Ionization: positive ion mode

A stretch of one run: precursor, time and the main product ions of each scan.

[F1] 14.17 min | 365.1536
```text
  84.089: 63
  118.087: 65
  173.156: 78
  191.987: 74
  199.126: 67
  210.151: 74
  216.077: 67
  234.908: 100
  236.881: 65
  273.875: 70
  274.899: 78
  301.230: 63
  336.895: 78
  339.973: 63
  340.797: 65
  341.001: 63
  341.114: 63
  363.161: 63
```

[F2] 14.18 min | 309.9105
```text
  103.075: 30
  109.027: 38
  133.976: 55
  149.030: 59
  163.136: 31
  167.001: 30
  176.158: 31
  202.905: 41
  204.950: 37
  218.868: 48
  220.890: 50
  230.875: 44
  236.877: 31
  265.157: 35
  276.878: 76
  277.211: 31
  286.886: 100
  288.877: 74
```

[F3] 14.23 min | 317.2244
```text
  114.001: 27
  115.964: 51
  135.973: 29
  139.984: 27
  153.935: 47
  175.002: 29
  228.892: 30
  235.919: 30
  246.931: 28
  250.960: 29
  252.908: 36
  252.921: 39
  253.908: 100
  269.917: 38
  271.940: 29
  275.921: 29
  312.079: 28
  315.365: 29
```

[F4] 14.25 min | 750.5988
```text
  90.085: 61
  177.114: 57
  204.112: 100
  206.877: 66
  207.075: 61
  323.188: 62
  329.193: 57
  342.073: 57
  385.085: 66
  420.786: 57
  444.983: 59
  452.760: 57
  611.483: 68
  616.703: 59
  640.672: 62
  681.203: 64
  722.023: 71
  727.937: 59
```

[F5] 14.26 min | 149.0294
```text
  79.939: 31
  91.051: 27
  92.905: 27
  108.035: 12
  110.915: 28
  116.972: 100
  118.967: 31
  120.965: 34
  121.029: 98
  122.965: 34
  123.964: 31
  132.114: 44
  133.040: 28
  134.986: 28
  137.049: 32
  144.085: 35
  146.980: 64
```

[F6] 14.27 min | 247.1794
```text
  76.931: 14
  103.044: 12
  116.975: 26
  125.048: 12
  126.980: 13
  135.967: 13
  137.042: 14
  139.138: 15
  163.961: 13
  177.961: 12
  181.982: 13
  199.895: 15
  217.890: 13
  217.969: 12
  219.174: 100
  220.178: 13
  230.082: 14
  230.889: 16
```

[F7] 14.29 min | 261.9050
```text
  116.970: 26
  118.962: 31
  148.963: 27
  173.093: 24
  177.956: 21
  191.014: 24
  193.881: 25
  194.012: 38
  209.901: 41
  237.895: 36
  239.892: 35
  246.897: 28
  248.901: 24
  251.911: 100
  253.909: 24
  254.907: 19
  256.895: 27
  258.887: 43
```

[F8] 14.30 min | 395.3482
```text
  83.085: 55
  115.963: 73
  133.971: 78
  135.970: 34
  143.088: 30
  155.084: 59
  185.130: 43
  195.123: 48
  296.153: 28
  320.839: 34
  333.822: 41
  347.904: 88
  349.890: 36
  350.892: 29
  351.844: 100
  353.845: 53
  367.214: 38
  382.928: 28
```

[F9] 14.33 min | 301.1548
```text
  173.051: 35
  174.041: 37
  174.978: 38
  209.900: 72
  235.901: 47
  237.897: 59
  238.879: 57
  241.917: 35
  245.083: 92
  245.106: 39
  253.906: 100
  255.909: 38
  255.937: 42
  261.897: 48
  265.177: 38
  276.870: 38
  279.912: 52
  299.341: 44
```

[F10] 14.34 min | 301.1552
```text
  95.087: 30
  113.066: 27
  116.971: 63
  175.975: 27
  187.112: 31
  202.898: 31
  212.068: 30
  219.890: 50
  220.008: 27
  228.899: 37
  230.891: 26
  233.901: 30
  245.074: 100
  248.915: 27
  253.907: 43
  255.907: 30
  263.087: 27
  299.048: 29
```

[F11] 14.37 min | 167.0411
```text
  78.932: 12
  121.028: 47
  121.037: 29
  122.033: 18
  149.023: 100
  149.044: 29
  149.073: 9
  150.031: 12
  152.086: 7
```

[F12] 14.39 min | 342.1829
```text
  98.944: 9
  115.965: 12
  148.964: 9
  165.162: 9
  179.978: 10
  193.013: 17
  210.884: 10
  220.951: 9
  222.109: 9
  225.149: 19
  246.907: 15
  260.880: 9
  265.923: 11
  267.243: 10
  279.162: 11
  285.867: 10
  301.142: 100
  305.132: 10
```
